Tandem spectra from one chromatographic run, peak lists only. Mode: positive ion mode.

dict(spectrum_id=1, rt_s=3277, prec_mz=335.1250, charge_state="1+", mz=[335.125, 275.094, 155.059, 150.993, 105.070, 103.887, 75.938, 64.978, 62.983, 56.965], h=[999, 72, 39, 38, 45, 44, 38, 76, 55, 52])

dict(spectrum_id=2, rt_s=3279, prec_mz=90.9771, mz=[73.085, 71.069, 65.039], h=[999, 58, 223])

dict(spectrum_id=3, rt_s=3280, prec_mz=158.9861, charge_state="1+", mz=[158.986, 139.018, 136.008, 135.970, 134.012, 118.967, 117.997, 117.960, 116.002, 115.047, 106.041, 100.076, 97.992, 94.944, 90.977, 76.933, 72.081, 58.961, 56.965], h=[92, 49, 76, 104, 83, 48, 69, 999, 254, 81, 39, 30, 330, 123, 240, 547, 59, 234, 84])

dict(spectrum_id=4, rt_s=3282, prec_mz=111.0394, mz=[97.010, 88.005, 87.004, 79.018, 78.999, 77.999, 60.045, 56.965], h=[198, 999, 67, 29, 151, 53, 34, 52])

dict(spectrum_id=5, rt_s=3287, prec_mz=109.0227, mz=[109.023, 98.014, 95.012, 89.008, 88.953, 87.004, 86.007, 82.065, 77.002, 74.998, 70.942, 67.055, 56.965], h=[73, 66, 48, 44, 34, 28, 999, 73, 591, 41, 37, 48, 22])

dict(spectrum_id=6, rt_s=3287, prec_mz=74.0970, mz=[74.097, 70.066, 57.045, 57.034, 56.050], h=[999, 10, 34, 201, 500])

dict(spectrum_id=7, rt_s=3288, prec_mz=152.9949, mz=[152.995, 129.979, 125.082, 117.960, 113.964, 112.087, 112.018, 111.968, 111.067, 111.055, 110.071, 110.035, 107.086, 98.007, 97.065, 96.064, 95.049, 93.070, 89.002, 88.953, 83.050, 81.070, 79.055, 70.942, 70.066, 67.055, 56.965, 55.055], h=[120, 154, 22, 24, 28, 32, 46, 999, 21, 21, 28, 31, 22, 26, 28, 23, 26, 44, 94, 188, 124, 26, 34, 699, 21, 26, 89, 25])

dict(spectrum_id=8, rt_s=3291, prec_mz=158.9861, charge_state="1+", mz=[158.986, 139.018, 136.008, 135.970, 134.012, 118.967, 117.998, 117.960, 116.002, 115.047, 106.042, 97.992, 94.944, 90.977, 76.933, 72.081, 58.961, 56.965], h=[112, 45, 82, 132, 93, 41, 72, 999, 253, 39, 30, 315, 110, 246, 514, 64, 274, 82])

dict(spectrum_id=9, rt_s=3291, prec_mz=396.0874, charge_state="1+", mz=[396.087, 336.107, 336.065, 290.060, 268.078, 216.024, 172.035, 154.970, 144.040, 132.987, 104.992, 104.008, 64.978, 62.982], h=[524, 37, 999, 22, 25, 377, 90, 21, 92, 125, 386, 110, 28, 230])

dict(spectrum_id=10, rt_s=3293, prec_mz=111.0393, mz=[97.010, 88.005, 87.004, 83.061, 79.018, 78.999, 77.999, 60.045, 56.965], h=[192, 999, 71, 21, 26, 120, 49, 25, 40])

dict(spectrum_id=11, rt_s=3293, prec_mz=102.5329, mz=[88.024, 79.018, 70.013, 61.008, 59.061, 56.965], h=[85, 394, 308, 20, 109, 999])

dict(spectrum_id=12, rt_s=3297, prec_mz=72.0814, mz=[72.081, 70.066, 57.058, 56.050, 55.055, 55.018, 53.039], h=[999, 15, 110, 25, 375, 15, 19])

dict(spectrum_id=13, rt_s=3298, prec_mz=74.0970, mz=[74.097, 57.045, 57.034, 56.050], h=[999, 32, 203, 471])

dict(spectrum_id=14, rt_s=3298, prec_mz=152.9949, mz=[152.995, 129.979, 117.959, 112.087, 112.018, 111.968, 110.071, 110.035, 107.086, 98.007, 97.992, 95.061, 95.049, 93.070, 89.002, 88.953, 83.050, 81.070, 79.055, 70.942, 70.066, 69.070, 67.055, 56.965, 55.055], h=[118, 137, 22, 26, 31, 999, 22, 25, 27, 20, 22, 21, 23, 47, 76, 190, 129, 27, 31, 711, 28, 22, 26, 99, 33])

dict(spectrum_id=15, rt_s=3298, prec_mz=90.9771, mz=[75.005, 73.085, 65.039], h=[51, 999, 229])

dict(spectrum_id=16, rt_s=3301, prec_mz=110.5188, mz=[99.014, 97.010, 96.010, 90.948, 88.005, 87.004, 79.018, 78.999, 77.999, 72.937, 68.994, 56.965], h=[26, 96, 43, 31, 468, 999, 25, 66, 518, 48, 25, 24])

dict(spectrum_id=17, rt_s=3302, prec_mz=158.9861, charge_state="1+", mz=[158.986, 139.018, 136.008, 135.970, 134.012, 118.967, 117.998, 117.960, 116.002, 115.047, 106.041, 100.076, 97.992, 94.944, 90.977, 76.933, 72.081, 64.978, 58.961, 56.965], h=[131, 57, 84, 131, 90, 40, 51, 999, 265, 100, 33, 31, 350, 145, 248, 546, 66, 31, 237, 85])

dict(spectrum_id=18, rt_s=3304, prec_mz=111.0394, mz=[100.014, 99.013, 97.010, 88.005, 87.004, 79.018, 78.999, 77.999, 60.045, 56.965], h=[21, 28, 193, 999, 79, 34, 163, 48, 33, 55])

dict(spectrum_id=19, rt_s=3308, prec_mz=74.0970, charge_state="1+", mz=[74.097, 70.066, 57.045, 57.034, 56.050], h=[999, 12, 37, 188, 460])

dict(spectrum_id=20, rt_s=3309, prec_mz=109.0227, mz=[109.022, 98.014, 95.012, 89.009, 88.953, 87.004, 86.007, 82.066, 81.070, 77.001, 74.998, 70.942, 67.055, 56.965], h=[82, 72, 42, 25, 33, 24, 999, 74, 31, 502, 49, 32, 47, 32])

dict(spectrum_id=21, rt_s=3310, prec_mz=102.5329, mz=[88.024, 84.081, 79.018, 74.097, 70.013, 61.008, 60.081, 59.061, 58.066, 56.965], h=[100, 23, 415, 49, 348, 36, 32, 148, 50, 999])

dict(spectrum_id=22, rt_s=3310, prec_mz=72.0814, mz=[72.081, 70.066, 57.058, 56.050, 55.055, 55.018, 53.039], h=[999, 16, 101, 24, 361, 15, 15])

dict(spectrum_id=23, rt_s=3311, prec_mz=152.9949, mz=[152.995, 129.979, 113.964, 112.087, 112.018, 111.968, 110.072, 110.035, 107.086, 97.992, 97.065, 95.049, 93.070, 89.002, 88.953, 83.050, 81.070, 79.055, 70.942, 70.066, 69.070, 67.055, 56.965, 55.055], h=[131, 147, 40, 26, 50, 999, 31, 28, 27, 27, 33, 23, 44, 85, 201, 125, 36, 35, 753, 27, 22, 25, 97, 34])

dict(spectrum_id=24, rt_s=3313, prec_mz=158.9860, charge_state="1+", mz=[158.986, 139.017, 136.008, 135.970, 134.012, 118.967, 117.998, 117.960, 116.002, 115.047, 113.964, 106.042, 100.112, 100.076, 97.992, 94.944, 90.977, 76.933, 72.081, 58.961, 56.965], h=[132, 59, 108, 139, 79, 41, 58, 999, 260, 95, 30, 46, 26, 38, 340, 149, 214, 551, 71, 241, 78])

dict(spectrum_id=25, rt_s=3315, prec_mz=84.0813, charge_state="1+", mz=[84.081, 82.065, 67.055, 56.050, 55.055], h=[999, 5, 21, 210, 18])

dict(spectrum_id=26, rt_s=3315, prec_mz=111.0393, mz=[97.010, 88.005, 87.004, 83.061, 79.018, 78.999, 77.999, 60.045, 56.965], h=[203, 999, 52, 24, 32, 151, 25, 39, 54])

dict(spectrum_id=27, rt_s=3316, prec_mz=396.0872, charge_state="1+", mz=[396.087, 378.074, 336.065, 286.090, 268.078, 216.024, 198.049, 172.035, 144.040, 132.987, 104.992, 104.008, 62.982], h=[502, 20, 999, 63, 23, 359, 21, 77, 76, 104, 335, 106, 218])

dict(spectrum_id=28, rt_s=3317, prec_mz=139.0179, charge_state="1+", mz=[121.039, 97.992, 97.076, 56.965], h=[58, 123, 44, 999])

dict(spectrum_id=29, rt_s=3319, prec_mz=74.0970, mz=[74.097, 70.066, 57.045, 57.034, 56.050], h=[999, 9, 36, 190, 466])

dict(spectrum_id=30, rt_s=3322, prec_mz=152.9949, mz=[152.995, 129.979, 125.082, 113.964, 112.087, 112.018, 111.968, 111.067, 110.071, 110.035, 107.086, 97.065, 95.049, 93.070, 89.002, 88.953, 83.050, 81.070, 79.055, 70.942, 70.066, 69.070, 67.055, 56.965, 55.055], h=[135, 138, 20, 24, 39, 45, 999, 20, 26, 24, 28, 24, 28, 37, 79, 186, 131, 23, 41, 728, 24, 24, 27, 88, 35])

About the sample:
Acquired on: Q Exactive Plus
Run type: blank
Method: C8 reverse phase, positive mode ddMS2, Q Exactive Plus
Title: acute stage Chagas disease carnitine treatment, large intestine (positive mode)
